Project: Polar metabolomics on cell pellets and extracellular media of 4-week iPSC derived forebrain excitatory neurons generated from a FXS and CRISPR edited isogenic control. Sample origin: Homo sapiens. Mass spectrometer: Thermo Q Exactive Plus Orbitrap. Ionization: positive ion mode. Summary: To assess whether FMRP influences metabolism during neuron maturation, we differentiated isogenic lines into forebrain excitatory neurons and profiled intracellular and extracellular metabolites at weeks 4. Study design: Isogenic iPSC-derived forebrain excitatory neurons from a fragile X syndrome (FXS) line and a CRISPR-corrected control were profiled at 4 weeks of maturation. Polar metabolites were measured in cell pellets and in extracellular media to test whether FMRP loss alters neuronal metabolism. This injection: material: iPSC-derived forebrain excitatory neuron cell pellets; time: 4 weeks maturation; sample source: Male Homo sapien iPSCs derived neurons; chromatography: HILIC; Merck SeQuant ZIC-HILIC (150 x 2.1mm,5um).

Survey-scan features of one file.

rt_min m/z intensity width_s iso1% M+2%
3.88 153.077 6.2e4 68 - -
3.88 99.067 5.7e4 36 - -
3.88 306.279 5.1e4 13 - -
3.88 142.061 4.6e4 25 - -
3.88 147.102 4.5e4 16 - -
3.88 212.128 4.2e4 9 - -
3.88 168.062 3.7e4 16 - -
3.90 233.152 1.9e5 30 - -
3.90 232.170 1.3e5 38 - -
3.90 232.135 8.9e4 12 - -
3.90 150.078 6.1e4 12 - -
3.90 225.196 4.6e4 22 - -
3.93 416.373 1.7e5 134 - -
3.93 193.108 5.7e4 25 - -
3.93 133.076 4.4e4 14 - -
3.93 214.180 4.2e4 23 - -
3.93 124.042 3.1e4 13 - -
3.95 90.092 6.7e5 6 7 -
3.95 85.029 3.0e5 25 - -
3.95 214.080 4.9e4 16 - -
3.95 733.555 4.8e4 10 - -
3.95 105.070 4.2e4 13 - -
3.98 343.307 7.7e4 39 - -
3.98 560.470 4.9e4 14 - -
3.98 258.170 4.6e4 12 - -
3.98 239.100 4.2e4 6 - -
3.98 136.112 4.0e4 14 - -
3.98 211.108 3.8e4 10 - -
3.98 284.295 3.6e4 16 - -
4.00 99.056 2.3e5 137 - -
4.00 217.118 2.3e5 55 - -
4.00 236.165 6.2e4 68 - -
4.00 215.158 5.3e4 17 - -
4.00 121.065 4.5e4 17 - -
4.00 340.394 4.3e4 20 - -
4.00 199.176 3.4e4 30 - -
4.00 353.207 2.9e4 10 - -
4.03 83.061 7.7e5 23 - -
4.03 289.162 3.8e5 10 - -
4.03 405.199 7.9e4 90 - -
4.03 159.100 5.3e4 20 - -
4.03 184.073 5.3e4 32 - -
4.03 192.102 4.8e4 12 - -
4.05 90.092 7.9e5 7 - -
4.05 111.056 3.1e5 106 - -
4.05 103.087 5.5e4 33 - -
4.05 171.077 4.9e4 10 - -
4.05 135.067 4.7e4 17 - -
4.05 180.113 4.5e4 23 - -
4.05 111.044 4.0e4 14 - -
4.07 154.990 5.7e4 29 - -
4.10 200.184 1.5e5 140 - -
4.10 87.056 1.4e5 36 - -
4.10 232.180 9.1e4 35 - -
4.10 220.097 8.6e4 10 - -
4.10 84.064 5.0e4 30 - -
4.10 198.149 4.6e4 30 - -
4.10 105.074 4.3e4 16 - -
4.10 424.363 3.8e4 14 - -
4.10 212.164 3.8e4 13 - -
4.12 111.092 1.1e6 54 - -
4.12 73.077 6.4e5 48 - -
4.12 102.092 4.2e5 118 - -
4.12 192.986 1.4e5 20 - -
4.12 123.092 7.9e4 88 - -
4.12 194.984 6.5e4 22 - -
4.12 137.107 6.5e4 42 - -
4.12 210.149 5.1e4 29 - -
4.12 133.105 5.1e4 29 - -
4.12 140.038 5.1e4 13 - -
4.12 133.086 4.7e4 17 - -
4.12 197.963 4.6e4 13 - -
4.12 127.123 4.5e4 28 - -
4.12 148.072 4.4e4 10 - -
4.12 267.180 4.2e4 12 - -
4.12 123.117 3.4e4 10 - -
4.15 180.102 4.3e5 33 - -
4.15 239.981 2.2e5 22 - -
4.15 257.149 1.4e5 35 - -
4.15 241.979 9.6e4 17 - -
4.15 189.123 7.4e4 49 - -
4.15 156.150 5.0e4 36 - -
4.15 195.113 5.0e4 23 - -
4.15 142.159 4.4e4 9 - -
4.15 272.258 4.3e4 14 - -
4.15 91.026 3.6e4 22 - -
4.17 269.161 7.5e4 32 - -
4.17 234.918 3.7e4 6 - -
4.17 398.265 3.3e4 10 - -
4.19 88.022 3.0e5 32 - -
4.19 149.071 1.5e5 137 - -
4.19 269.100 6.9e4 74 - -
4.19 88.040 4.2e4 19 - -
4.22 180.138 9.8e4 91 - -
4.22 218.126 8.6e4 13 - -
4.22 280.056 5.9e4 36 - -
4.22 121.076 5.7e4 25 - -
4.22 286.064 5.6e4 30 - -
4.22 159.157 4.1e4 20 - -
4.24 83.061 7.3e5 13 - -
